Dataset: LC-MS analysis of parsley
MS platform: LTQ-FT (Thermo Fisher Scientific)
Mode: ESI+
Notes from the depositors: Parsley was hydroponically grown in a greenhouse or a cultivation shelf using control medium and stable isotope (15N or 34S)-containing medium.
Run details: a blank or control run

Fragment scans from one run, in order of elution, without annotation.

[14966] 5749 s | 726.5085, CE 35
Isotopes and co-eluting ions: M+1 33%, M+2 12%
597.597:999 708.914:340 708.038:336 694.368:164 632.430:148 709.600:108 640.958:107 693.502:93 690.529:90 363.353:84 687.921:83 656.898:69 548.695:67 463.329:65

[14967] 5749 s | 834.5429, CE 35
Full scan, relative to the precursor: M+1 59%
591.291:999 817.396:936 573.525:750 313.195:519 799.403:366 561.131:283 539.130:273 335.407:248 781.100:208 261.219:170 648.459:130 744.378:121 763.763:114 620.472:102

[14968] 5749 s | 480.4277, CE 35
462.260:999 463.244:657 350.144:458 420.390:455 421.495:418 408.869:367 406.333:287 445.323:276 299.193:171 384.808:161 310.357:153 407.211:152 265.112:146 309.268:145

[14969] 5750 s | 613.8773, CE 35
595.370:999 539.167:698 596.500:429 311.026:399 555.527:289 251.294:286 361.326:275 451.461:253 425.311:249 313.247:234 295.223:229 357.289:223 579.552:222 553.531:222

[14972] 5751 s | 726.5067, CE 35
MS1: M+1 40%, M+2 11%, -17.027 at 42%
597.564:999 708.511:587 709.385:468 652.732:243 594.539:202 454.345:199 683.793:183 347.374:155 551.396:146 631.172:143 692.667:121 531.721:105 607.442:104 665.641:98

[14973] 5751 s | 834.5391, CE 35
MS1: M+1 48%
817.161:999 591.419:796 573.526:670 313.280:504 335.275:463 799.022:296 781.401:238 799.732:153 539.390:148 561.343:128 525.591:113 745.450:108 620.361:94 763.868:75

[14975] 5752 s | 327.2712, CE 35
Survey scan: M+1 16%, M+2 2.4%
311.266:999 252.799:213 255.107:191 251.005:165 283.050:94 249.172:83 182.961:76 123.005:64 137.032:53 196.974:50 229.187:48 185.189:44 292.973:43 215.213:39

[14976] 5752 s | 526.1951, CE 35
507.525:999 508.480:614 509.185:387 465.274:291 468.255:281 466.330:250 338.308:219 279.083:182 437.807:170 351.985:157 459.310:142 333.243:140 295.192:137 477.192:135

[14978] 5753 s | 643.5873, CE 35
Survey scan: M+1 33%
626.218:999 440.448:375 608.942:329 407.469:279 627.763:232 583.505:197 598.926:195 380.991:182 511.582:182 454.330:181 333.077:153 383.355:153 541.621:152 470.409:151

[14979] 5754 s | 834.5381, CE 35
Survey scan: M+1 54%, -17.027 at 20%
573.454:999 817.538:625 816.873:513 799.342:499 591.023:481 561.377:464 313.341:452 539.356:381 335.267:278 579.195:246 774.438:204 763.468:113 781.337:102 465.444:94

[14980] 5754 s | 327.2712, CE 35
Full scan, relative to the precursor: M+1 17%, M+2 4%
311.271:999 255.030:211 253.008:206 250.870:159 297.306:90 183.038:84 282.793:76 137.066:66 123.002:52 181.107:49 239.210:43 197.156:42 270.998:42 215.047:42

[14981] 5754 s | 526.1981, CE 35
508.590:999 466.522:413 509.478:406 507.672:401 438.169:375 489.304:368 408.353:363 480.300:333 319.958:279 279.263:253 377.157:244 367.378:226 188.061:218 342.403:208

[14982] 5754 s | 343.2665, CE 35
325.162:999 255.183:71 307.146:51 123.028:49 248.996:40 196.863:34 327.140:32 326.018:32 151.074:29 213.082:25 297.193:23

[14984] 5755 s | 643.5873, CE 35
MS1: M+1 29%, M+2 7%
626.720:999 608.886:894 380.286:779 627.656:756 591.120:591 609.564:575 557.350:568 362.966:566 599.587:456 309.207:447 585.558:444 441.351:442 528.772:440 625.716:440

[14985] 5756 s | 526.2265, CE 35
509.262:999 507.387:869 508.321:508 466.352:428 468.373:419 366.026:410 477.717:277 327.215:264 298.089:260 481.676:256 449.308:243 495.062:242 459.199:239 488.778:233

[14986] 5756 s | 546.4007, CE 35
529.190:999 527.593:51 403.246:48 510.653:29 335.086:27 483.211:23

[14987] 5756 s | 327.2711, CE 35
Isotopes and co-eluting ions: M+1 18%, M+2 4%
311.179:999 255.256:168 252.877:162 251.135:96 293.201:88 197.004:87 297.301:84 181.173:80 249.141:71 182.934:71 283.265:55 309.715:50 215.151:49 171.188:48

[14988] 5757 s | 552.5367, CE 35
534.363:999 535.420:388 491.994:376 516.250:336 521.287:308 338.355:264 496.251:260 391.165:236 465.077:235 420.807:218 494.504:218 480.446:199 462.752:181 290.978:173

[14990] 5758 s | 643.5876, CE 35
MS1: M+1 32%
625.373:999 383.279:474 585.352:370 615.482:351 626.279:344 235.297:308 608.112:301 311.221:287 446.158:250 295.368:245 251.151:239 209.208:218 555.182:179 592.204:177

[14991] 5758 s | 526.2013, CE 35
509.104:999 507.309:954 467.988:572 508.397:537 466.366:479 335.303:415 313.167:310 366.398:303 393.393:303 325.401:297 437.151:290 297.302:269 327.343:268 465.287:215

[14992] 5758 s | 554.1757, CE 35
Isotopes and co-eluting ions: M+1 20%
536.487:999 535.321:926 493.462:689 395.145:297 370.849:281 437.108:273 279.180:253 411.182:244 479.300:238 381.405:203 310.177:191 495.288:186 283.314:184 516.986:180

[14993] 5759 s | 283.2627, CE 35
265.173:999 149.156:154 94.896:152 266.920:148 123.065:146 135.016:146 239.142:118 268.215:115 237.208:110 177.048:97 163.072:90 225.083:89 165.097:88 185.135:88

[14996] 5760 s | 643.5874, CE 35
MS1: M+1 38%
625.257:999 381.173:481 608.122:468 569.144:451 455.097:426 583.480:413 626.117:357 538.603:340 567.112:311 411.687:299 597.467:269 607.175:256 513.252:247 365.117:234

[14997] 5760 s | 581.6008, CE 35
563.406:999 521.356:812 507.135:403 523.293:357 564.379:332 423.271:257 481.267:253 375.220:225 349.396:223 545.153:222 393.155:218 351.279:194 535.396:177 491.427:172

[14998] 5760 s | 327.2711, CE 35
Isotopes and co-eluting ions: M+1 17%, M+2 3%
310.206:999 250.173:56 228.206:45 297.182:44 292.283:37 311.198:36 214.158:36 213.141:32 129.035:27 282.319:23 97.053:23 144.170:22 109.054:22 111.049:20

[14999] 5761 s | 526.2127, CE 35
508.511:999 509.459:372 507.385:306 283.168:303 407.280:186 468.271:184 425.272:180 464.673:167 426.346:164 393.251:161 374.371:160 465.405:155 438.361:150 377.386:142

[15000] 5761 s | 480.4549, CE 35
462.483:999 420.275:490 423.277:482 422.387:386 463.334:341 421.363:280 381.060:222 434.002:204 282.208:199 275.161:173 405.926:172 393.286:171 323.237:166 364.114:165

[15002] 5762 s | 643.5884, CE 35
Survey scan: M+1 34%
625.454:999 626.414:593 597.490:398 555.331:377 455.292:294 325.249:286 569.534:272 531.540:262 395.156:259 508.256:245 471.741:242 544.243:234 583.451:229 415.455:207

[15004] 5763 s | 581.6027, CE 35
563.451:999 535.483:277 521.312:241 507.327:202 365.220:192 407.424:180 393.326:167 545.950:167 353.251:166 481.199:155 391.307:150 524.444:146 361.236:134 335.375:126

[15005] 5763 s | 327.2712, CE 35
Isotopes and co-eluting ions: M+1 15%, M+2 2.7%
310.132:999 292.303:82 228.062:50 214.068:42 213.039:32 296.987:30 282.231:29 311.117:29 268.089:27 129.029:22 300.118:21 240.167:21

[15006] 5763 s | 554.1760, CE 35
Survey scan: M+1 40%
535.202:999 493.244:686 536.465:511 517.807:442 365.261:366 523.282:243 381.274:227 477.488:219 321.225:201 508.064:181 326.074:179 491.447:170 333.385:164 425.394:153

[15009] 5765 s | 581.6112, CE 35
563.375:999 523.258:412 493.173:317 521.390:262 451.326:257 433.398:253 528.556:237 507.086:225 481.420:212 351.331:209 495.341:209 353.167:185 337.201:169 545.728:169

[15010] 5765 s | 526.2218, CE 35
507.549:999 508.278:873 509.134:825 465.176:754 294.921:436 424.384:409 327.279:397 434.240:384 479.731:351 489.598:342 468.335:294 325.710:275 466.313:250 480.515:236

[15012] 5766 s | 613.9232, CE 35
596.371:999 595.174:641 577.690:544 496.404:453 483.226:444 554.441:419 437.150:418 397.678:334 578.546:266 525.550:263 481.464:259 551.005:249 553.449:239 581.805:238

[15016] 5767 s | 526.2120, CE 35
507.549:999 508.478:772 479.249:425 466.357:418 463.251:398 452.299:370 467.302:330 407.244:308 268.161:255 351.255:242 484.734:232 368.196:229 327.334:211 509.286:211

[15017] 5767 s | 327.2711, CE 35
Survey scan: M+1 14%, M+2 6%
310.193:999 250.207:72 214.222:45 292.233:41 228.170:38 268.173:24 297.112:24 97.076:23 110.908:23 311.276:22 94.926:21 143.051:21 129.920:21

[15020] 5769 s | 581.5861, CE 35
563.533:999 481.238:550 521.331:487 493.388:420 337.245:355 564.487:339 335.203:336 395.181:328 507.276:251 531.719:243 545.531:239 535.263:234 409.444:219 323.271:199

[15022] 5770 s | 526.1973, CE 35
507.952:999 507.180:827 509.411:811 508.598:702 494.079:503 437.445:478 321.327:384 325.197:341 409.404:333 410.340:314 468.160:284 482.026:284 477.286:274 465.269:271

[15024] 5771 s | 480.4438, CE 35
462.378:999 463.403:451 422.481:267 420.467:215 406.288:151 392.339:140 423.377:136 279.126:123 424.056:104 179.154:101 382.090:98 334.143:96 310.246:94 445.015:93

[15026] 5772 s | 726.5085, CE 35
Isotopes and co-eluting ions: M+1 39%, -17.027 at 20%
597.427:999 709.403:329 708.430:248 519.428:141 666.290:133 599.081:121 682.821:95 691.342:94 337.167:81 614.540:79 435.161:75 420.307:72 292.130:66 680.270:64

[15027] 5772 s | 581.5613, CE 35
563.525:999 521.333:608 493.232:490 481.058:432 395.475:405 307.119:378 528.232:367 450.275:321 337.319:297 545.309:285 523.373:273 551.396:247 351.087:245 550.345:238

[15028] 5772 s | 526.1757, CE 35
507.355:999 479.466:578 508.601:519 465.236:390 491.216:369 467.390:359 468.252:290 351.370:283 477.243:279 480.321:268 237.096:222 463.367:212 419.231:212 352.334:194

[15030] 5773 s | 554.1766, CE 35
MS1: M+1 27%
535.418:999 493.325:666 518.470:248 367.117:238 465.220:236 494.603:224 536.482:197 421.413:194 435.391:192 537.388:176 437.132:143 545.311:137 517.456:129 466.503:127

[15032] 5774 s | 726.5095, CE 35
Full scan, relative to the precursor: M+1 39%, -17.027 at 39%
597.454:999 709.408:334 708.772:237 707.956:217 695.330:198 682.133:161 676.627:153 691.087:140 554.138:97 688.217:93 539.126:90 364.980:87 570.701:81 425.420:77

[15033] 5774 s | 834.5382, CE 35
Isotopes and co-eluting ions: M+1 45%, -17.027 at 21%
591.299:999 573.533:873 817.457:699 313.339:611 799.471:559 539.352:411 816.719:402 335.228:388 561.346:247 781.357:215 745.338:203 451.378:158 774.669:129 762.979:116

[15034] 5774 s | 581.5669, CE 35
563.361:999 481.511:369 409.366:307 535.311:252 521.187:236 393.135:236 379.289:199 507.423:187 523.318:181 467.411:174 545.059:171 493.373:161 351.311:154 279.190:151

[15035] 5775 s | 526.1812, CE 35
509.229:999 507.279:823 508.385:823 283.331:547 293.865:539 437.431:500 336.359:431 327.310:400 441.506:344 481.518:326 413.366:319 307.326:302 352.335:259 370.192:241

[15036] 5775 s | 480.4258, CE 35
462.382:999 420.271:694 463.288:512 449.016:392 367.357:375 378.126:364 393.203:333 374.241:316 422.418:293 421.407:278 444.448:262 392.174:242 264.172:230 235.168:215

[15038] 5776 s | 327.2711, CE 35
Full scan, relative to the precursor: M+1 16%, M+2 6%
311.187:999 255.061:242 253.048:159 182.862:93 229.198:66 250.973:66 293.293:53 214.821:50 196.966:45 181.025:44 157.064:44 194.928:33 221.254:32 201.053:31

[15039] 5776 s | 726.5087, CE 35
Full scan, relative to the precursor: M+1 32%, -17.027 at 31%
597.468:999 709.309:374 708.477:213 453.424:139 691.337:131 536.516:106 482.466:98 683.695:91 707.822:87 369.205:86 438.182:83 426.276:83 676.531:82 638.312:80

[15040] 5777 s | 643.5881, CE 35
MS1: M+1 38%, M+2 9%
626.461:999 627.305:606 481.322:317 283.153:289 516.532:237 608.909:220 544.281:216 584.507:195 591.150:192 369.452:188 290.299:188 265.143:181 428.960:181 498.836:180

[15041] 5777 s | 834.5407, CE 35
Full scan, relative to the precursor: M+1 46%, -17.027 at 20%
591.167:999 817.246:834 313.316:786 573.488:632 799.451:372 539.252:351 335.233:333 561.354:261 774.097:162 745.507:105 784.450:91 591.788:91 492.547:88 477.235:87

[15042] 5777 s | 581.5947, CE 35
563.284:999 521.412:825 564.355:457 493.484:286 523.381:227 507.474:211 475.491:209 337.159:200 393.174:194 465.277:185 461.170:179 335.337:170 451.202:147 467.431:139

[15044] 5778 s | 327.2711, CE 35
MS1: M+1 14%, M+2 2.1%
311.175:999 255.030:251 252.890:170 251.090:124 183.038:62 269.108:55 180.963:50 111.062:50 187.079:49 172.848:44 137.055:42 250.282:42 175.150:36 125.040:36

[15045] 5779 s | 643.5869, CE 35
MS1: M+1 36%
627.407:999 626.472:751 608.340:583 550.277:441 377.300:439 585.598:421 205.150:355 571.592:330 447.368:325 439.250:318 609.180:295 371.954:291 461.410:283 417.343:278

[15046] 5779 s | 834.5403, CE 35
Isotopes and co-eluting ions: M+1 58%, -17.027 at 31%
818.272:999 574.441:647 800.311:587 591.857:430 775.245:360 573.484:233 334.678:230 461.900:157 782.433:152 293.360:144 605.456:144 592.527:137 557.381:135 479.307:130

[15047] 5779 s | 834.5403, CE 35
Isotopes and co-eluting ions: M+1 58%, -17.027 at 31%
817.281:999 591.461:456 539.215:361 573.581:356 313.265:305 799.386:301 335.307:257 561.389:240 816.505:196 781.758:135 499.975:77 301.247:56 815.576:55 763.535:49

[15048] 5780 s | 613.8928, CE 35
595.532:999 539.206:602 596.484:573 553.203:572 527.310:470 283.304:353 365.288:350 309.229:338 425.454:313 567.358:242 327.140:213 407.139:213 439.377:209 195.022:205

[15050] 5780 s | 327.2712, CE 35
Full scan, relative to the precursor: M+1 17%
311.175:999 183.051:103 252.931:102 255.155:97 250.884:91 297.257:90 215.185:51 301.186:51 249.250:50 136.946:47 269.156:41 239.237:39 288.010:39 197.139:39

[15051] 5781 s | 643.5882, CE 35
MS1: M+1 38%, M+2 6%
626.145:999 627.017:709 609.207:602 423.455:373 193.079:302 587.525:282 559.862:264 207.074:239 600.392:236 595.260:226 459.420:205 484.288:200 502.193:199 518.428:197
